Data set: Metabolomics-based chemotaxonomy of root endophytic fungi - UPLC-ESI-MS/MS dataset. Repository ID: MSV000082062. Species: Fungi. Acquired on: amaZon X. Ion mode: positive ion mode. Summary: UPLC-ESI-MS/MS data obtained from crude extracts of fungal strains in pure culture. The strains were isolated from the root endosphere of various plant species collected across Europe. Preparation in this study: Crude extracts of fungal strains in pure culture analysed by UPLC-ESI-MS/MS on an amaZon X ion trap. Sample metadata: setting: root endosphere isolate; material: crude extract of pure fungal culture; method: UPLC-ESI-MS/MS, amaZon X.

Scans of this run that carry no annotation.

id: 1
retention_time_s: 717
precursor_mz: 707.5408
masses: [296.101,320.066,392.312,393.276,394.026,394.223,395.233,405.233,409.180,411.267,564.194,564.468,587.320,607.301,656.280,658.319,659.324,660.343,663.309,669.194,670.299,671.243,674.309,675.335,676.271,687.252,688.369,689.332]
heights: [0.16,0.14,0.14,1.00,0.11,0.10,0.14,0.11,0.12,0.11,0.11,0.27,0.15,0.21,0.15,0.16,0.23,0.14,0.24,0.12,0.27,0.11,0.16,0.38,0.37,0.13,0.60,0.23]

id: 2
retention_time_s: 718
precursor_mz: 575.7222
masses: [280.071,296.073,320.129,337.170,400.203,405.100,418.215,427.209,477.204,479.193,483.427,505.491,510.129,517.267,526.153,528.335,531.257,535.232,538.159,540.275,544.616,546.182,551.303,553.432,557.185,557.747,558.296,559.258]
heights: [0.20,0.18,0.23,0.12,0.12,0.97,0.20,0.13,0.16,0.13,0.12,0.15,0.14,0.17,0.14,0.13,0.14,0.19,0.21,0.29,0.15,0.32,0.15,0.13,0.23,0.16,1.00,0.48]

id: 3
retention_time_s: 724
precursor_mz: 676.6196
masses: [218.110,232.077,236.104,336.137,337.145,338.198,350.173,351.131,354.119,368.175,449.214,450.253,463.193,464.160,549.232,550.191,563.245,564.230,565.198]
heights: [0.10,0.07,0.03,0.79,0.24,0.03,0.44,0.11,0.11,0.04,0.15,0.04,0.27,0.06,0.41,0.11,1.00,0.22,0.05]

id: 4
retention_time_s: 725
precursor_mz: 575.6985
masses: [191.085,238.171,298.132,311.167,313.217,319.261,320.099,336.064,337.040,338.140,405.159,413.376,424.161,425.292,431.168,438.326,440.053,456.022,507.959,514.183,539.252,543.253,545.263,556.164,556.453,557.173,558.266,559.157]
heights: [0.05,0.05,0.09,0.06,0.05,0.05,0.10,0.17,0.12,0.21,1.00,0.06,0.06,0.06,0.07,0.06,0.06,0.09,0.06,0.13,0.08,0.07,0.07,0.16,0.09,0.06,0.43,0.06]

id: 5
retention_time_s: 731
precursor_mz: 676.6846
masses: [218.017,232.060,236.126,253.997,267.907,336.124,337.118,350.154,351.149,354.082,368.124,380.185,384.181,449.174,463.270,464.163,477.171,481.133,549.235,550.144,563.252,564.195,564.418,565.234,578.744,589.365,630.230,659.019]
heights: [0.04,0.09,0.05,0.03,0.03,0.92,0.16,0.39,0.06,0.06,0.06,0.06,0.03,0.14,0.30,0.13,0.03,0.05,0.42,0.06,1.00,0.23,0.04,0.04,0.04,0.03,0.04,0.03]

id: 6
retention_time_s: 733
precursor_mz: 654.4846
masses: [196.096,199.782,210.105,214.085,228.062,229.057,296.081,298.133,314.079,314.252,381.068,400.078,413.131,426.965,441.258,452.311,459.240,527.318,541.235,542.187,551.960,587.097,617.145,625.924,635.149,635.595,636.405,637.260]
heights: [0.61,0.10,0.78,0.36,0.26,0.09,1.00,0.09,0.21,0.14,0.13,0.10,0.10,0.11,0.25,0.11,0.15,0.13,0.38,0.12,0.09,0.10,0.14,0.14,0.14,0.11,0.11,0.16]

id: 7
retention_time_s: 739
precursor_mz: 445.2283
masses: [191.094,193.056,239.111,257.108,285.155,286.087,299.180,303.168,313.168,317.188,325.186,339.222,365.259,381.266,383.255,384.269,385.254,391.285,409.242,410.264,427.258,428.248]
heights: [0.03,0.08,0.03,0.11,0.11,0.04,0.04,0.10,0.04,0.11,0.04,0.04,0.05,0.10,0.09,0.04,0.08,0.07,0.16,0.07,1.00,0.24]

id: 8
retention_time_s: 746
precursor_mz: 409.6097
masses: [133.086,157.044,171.090,173.113,175.087,185.081,195.133,208.995,211.120,212.105,225.159,245.098,247.102,249.036,251.130,253.132,265.178,267.128,269.130,270.106,270.257,281.124,285.157,321.149,383.254,390.894,391.274,393.257]
heights: [0.04,0.04,0.04,0.08,0.04,0.03,0.04,0.04,0.75,0.09,0.04,0.07,0.05,0.05,0.08,0.07,0.04,0.17,1.00,0.20,0.04,0.04,0.10,0.05,0.03,0.04,0.17,0.08]

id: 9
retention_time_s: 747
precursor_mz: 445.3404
masses: [227.189,257.181,285.163,303.123,321.142,381.259,397.255,399.270,409.250,410.218,425.336,427.253,428.254,443.224]
heights: [0.03,0.04,0.11,0.08,0.08,0.04,0.07,0.03,0.18,0.04,0.06,1.00,0.21,0.04]

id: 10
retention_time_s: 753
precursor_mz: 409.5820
masses: [198.989,211.084,212.112,213.072,225.082,240.103,241.037,245.030,251.181,265.175,267.072,269.143,270.154,279.139,284.125,285.212,309.123,321.186,325.198,335.093,336.113,339.112,359.206,363.194,390.330,391.276,392.297,393.183]
heights: [0.11,0.60,0.15,0.12,0.12,0.13,0.10,0.10,0.13,0.10,0.26,1.00,0.26,0.09,0.13,0.16,0.09,0.12,0.09,0.13,0.16,0.17,0.10,0.16,0.17,0.68,0.25,0.16]

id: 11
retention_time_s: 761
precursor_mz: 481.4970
masses: [227.108,239.047,283.087,339.154,354.229,355.175,356.204,357.182,407.204,409.100,435.324,436.313,439.078,440.031,441.068,450.223,451.312,458.133,458.756,459.777,460.163,461.917,462.250,462.874,463.153,463.397,464.240,465.307]
heights: [0.08,0.06,0.19,0.06,0.07,0.48,0.19,0.12,0.06,0.07,1.00,0.28,0.28,0.08,0.10,0.06,0.06,0.08,0.06,0.09,0.09,0.12,0.12,0.06,0.06,0.10,0.08,0.18]

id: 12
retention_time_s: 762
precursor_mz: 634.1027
masses: [239.057,319.208,320.187,321.189,322.207,335.102,336.049,337.068,338.099,504.177,597.296,601.446,614.231,615.324]
heights: [0.03,0.58,0.11,1.00,0.14,0.04,0.29,0.54,0.06,0.05,0.04,0.04,0.04,0.06]

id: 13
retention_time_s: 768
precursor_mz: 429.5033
masses: [257.158,269.186,283.115,285.126,287.173,315.162,323.143,365.250,375.155,375.332,383.300,384.323,393.241,394.293,411.252,412.254]
heights: [0.04,0.04,0.06,0.05,0.07,0.05,0.03,0.08,0.04,0.03,0.33,0.05,0.40,0.14,1.00,0.24]

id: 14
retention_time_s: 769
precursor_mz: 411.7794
masses: [145.031,161.158,231.134,241.120,251.070,257.182,269.056,271.184,283.213,284.166,285.102,286.206,287.144,291.139,309.191,323.249,327.197,335.163,337.244,341.156,353.191,365.289,366.307,375.283,381.315,383.257,393.229,394.243]
heights: [0.04,0.05,0.06,0.08,0.04,0.05,0.18,0.05,0.05,0.04,0.11,0.05,0.11,0.04,0.08,0.10,0.08,0.04,0.04,0.07,0.04,0.10,0.05,0.15,0.04,0.32,1.00,0.17]

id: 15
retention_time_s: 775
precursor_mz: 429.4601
masses: [239.132,257.173,269.136,283.169,285.135,287.143,315.118,323.250,327.212,341.238,365.233,366.215,383.270,384.290,393.271,394.260,410.299,410.731,411.264,412.225,427.278]
heights: [0.05,0.06,0.05,0.06,0.06,0.09,0.07,0.07,0.04,0.03,0.07,0.05,0.32,0.05,0.45,0.10,0.10,0.03,1.00,0.28,0.06]

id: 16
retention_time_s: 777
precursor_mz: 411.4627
masses: [147.129,183.092,191.018,217.045,223.138,239.068,267.099,269.187,271.180,283.192,284.113,285.159,286.084,287.108,299.192,309.130,321.175,323.187,327.207,341.144,365.250,375.266,376.259,382.334,383.244,392.239,393.267,394.204]
heights: [0.07,0.05,0.05,0.08,0.05,0.05,0.09,0.08,0.08,0.13,0.07,0.21,0.06,0.07,0.07,0.05,0.05,0.08,0.07,0.07,0.14,0.18,0.05,0.07,0.24,0.08,1.00,0.14]

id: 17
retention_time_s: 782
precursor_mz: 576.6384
masses: [263.206,278.061,280.183,296.039,342.107,383.256,393.135,401.156,414.221,418.148,439.191,464.258,480.319,482.305,508.300,509.246,511.285,526.305,527.298,528.258,529.230,530.300,540.363,541.271,558.238,558.488,559.227,560.234]
heights: [0.07,0.04,0.04,0.04,0.03,0.05,0.03,0.04,0.04,0.04,0.03,0.04,0.03,0.03,0.07,0.08,0.04,0.21,0.10,0.06,0.26,0.12,0.25,0.06,1.00,0.09,0.21,0.12]

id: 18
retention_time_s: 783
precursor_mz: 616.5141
masses: [207.908,208.074,258.022,271.116,279.135,292.133,302.303,303.216,319.053,320.084,322.076,324.054,336.045,337.113,368.054,416.273,445.178,470.164,488.169,524.227,528.428,534.647,570.271,580.317,581.314,582.366,597.383,598.300]
heights: [0.33,0.10,0.13,0.11,0.14,0.15,0.11,0.27,0.11,1.00,0.22,0.12,0.76,0.80,0.14,0.11,0.12,0.19,0.15,0.14,0.11,0.12,0.22,0.15,0.43,0.11,0.11,0.12]

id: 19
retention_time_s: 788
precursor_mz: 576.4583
masses: [229.113,266.058,296.218,336.102,343.361,383.203,384.170,399.193,401.147,405.128,428.146,508.331,511.238,512.194,526.236,527.333,529.226,530.225,531.227,539.258,540.312,541.249,543.299,544.271,557.262,558.273,559.153,559.352]
heights: [0.08,0.05,0.04,0.07,0.05,0.52,0.16,0.06,0.04,0.09,0.04,0.04,0.05,0.06,0.12,0.08,0.18,0.11,0.07,0.08,0.17,0.04,0.05,0.06,0.67,1.00,0.17,0.08]

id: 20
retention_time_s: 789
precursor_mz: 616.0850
masses: [207.929,289.116,296.115,320.079,336.084,337.083,559.332,569.313,581.327,582.367,596.234,596.432,597.115,598.301]
heights: [0.03,0.05,0.03,0.23,1.00,0.11,0.05,0.04,0.11,0.06,0.06,0.04,0.05,0.04]

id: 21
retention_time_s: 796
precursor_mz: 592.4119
masses: [180.053,184.023,266.090,277.279,278.143,278.988,280.121,296.084,297.145,298.104,309.190,312.092,314.028,315.160,361.287,399.210,486.023,506.326,507.244,525.140,526.324,538.252,539.295,556.324,557.238,574.167,575.193,575.363]
heights: [0.05,0.08,0.06,0.07,0.20,0.05,0.10,1.00,0.10,0.18,0.08,0.14,0.32,0.11,0.07,0.08,0.05,0.06,0.05,0.06,0.06,0.16,0.09,0.84,0.29,0.23,0.17,0.08]

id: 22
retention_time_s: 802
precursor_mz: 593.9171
masses: [267.100,296.119,297.155,298.134,476.248,493.301,511.316,526.328,527.297,529.275,540.322,558.278,559.279,574.232,576.282,577.258]
heights: [0.04,0.36,0.05,0.07,0.14,0.04,0.13,0.12,0.04,0.11,0.06,0.44,0.09,0.03,1.00,0.28]

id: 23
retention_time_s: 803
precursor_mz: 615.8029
masses: [178.070,178.966,207.970,235.965,292.101,303.110,307.009,320.096,334.025,336.053,337.014,412.127,414.116,423.140,440.211,445.960,470.056,474.063,490.303,498.100,524.257,528.141,547.127,562.208,566.654,580.260,598.125,598.353]
heights: [0.16,0.22,0.43,0.14,0.54,0.22,0.14,0.39,0.28,1.00,0.28,0.16,0.17,0.16,0.14,0.14,0.15,0.20,0.18,0.22,0.52,0.35,0.24,0.16,0.21,0.50,0.23,0.18]

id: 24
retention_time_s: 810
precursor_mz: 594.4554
masses: [266.114,296.167,297.216,309.303,398.235,413.346,476.214,477.246,493.324,510.303,511.264,526.308,529.315,530.223,540.321,548.246,556.324,557.429,558.235,558.407,559.336,574.349,575.438,576.300,577.288,578.399]
heights: [0.04,0.30,0.05,0.04,0.04,0.07,0.10,0.07,0.05,0.04,0.08,0.06,0.08,0.04,0.03,0.03,0.03,0.03,0.30,0.05,0.11,0.06,0.05,1.00,0.64,0.05]

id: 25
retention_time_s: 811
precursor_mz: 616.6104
masses: [295.995,297.049,298.216,320.104,333.994,335.011,336.077,337.081,427.208,432.866,467.191,468.141,499.306,500.295,523.386,531.298,552.046,557.388,568.275,570.178,571.143,579.123,580.236,583.329,597.366,598.228,598.499,599.308]
heights: [0.18,0.14,0.09,1.00,0.11,0.12,0.43,0.10,0.09,0.10,0.10,0.14,0.10,0.12,0.09,0.10,0.09,0.11,0.11,0.54,0.14,0.11,0.12,0.09,0.30,0.33,0.11,0.26]

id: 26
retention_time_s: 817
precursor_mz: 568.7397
masses: [196.078,296.080,297.028,298.097,300.173,314.138,513.147,523.071,532.283,533.298,550.273]
heights: [0.03,1.00,0.08,0.12,0.03,0.10,0.04,0.05,0.19,0.05,0.13]

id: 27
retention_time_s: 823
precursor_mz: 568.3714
masses: [184.008,296.079,297.091,298.120,314.050,532.207,533.300,550.251,551.270]
heights: [0.05,1.00,0.12,0.05,0.09,0.12,0.03,0.11,0.06]

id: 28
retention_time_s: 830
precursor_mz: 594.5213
masses: [184.026,266.042,280.066,296.069,297.131,298.067,314.072,315.093,400.258,482.262,526.244,527.255,540.288,541.225,558.251,559.391,576.233,577.227]
heights: [0.04,0.05,0.04,1.00,0.13,0.19,0.20,0.06,0.05,0.03,0.03,0.03,0.10,0.04,0.44,0.10,0.45,0.08]

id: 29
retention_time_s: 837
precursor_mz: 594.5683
masses: [184.010,196.020,239.928,266.022,281.005,296.099,297.038,298.078,299.131,312.050,314.091,315.081,317.117,318.240,418.270,430.172,432.177,458.178,476.301,508.217,526.267,530.285,540.089,540.280,558.231,559.273,576.320,577.160]
heights: [0.06,0.06,0.05,0.05,0.07,1.00,0.12,0.16,0.04,0.06,0.20,0.08,0.05,0.05,0.08,0.04,0.05,0.05,0.05,0.04,0.06,0.07,0.09,0.14,0.59,0.23,0.34,0.05]

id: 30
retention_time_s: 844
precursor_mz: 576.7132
masses: [266.102,278.110,279.160,280.127,296.108,298.081,336.089,345.341,384.161,400.216,402.226,405.203,430.283,510.324,513.252,526.315,527.203,528.320,529.303,531.233,540.259,541.292,542.307,556.423,557.494,558.243,559.219,560.285]
heights: [0.08,0.08,0.08,0.13,0.05,0.08,0.12,0.07,0.07,0.07,0.14,0.05,0.10,0.13,0.09,0.09,0.05,0.29,0.12,0.08,0.26,0.12,0.14,0.09,0.10,1.00,0.37,0.62]
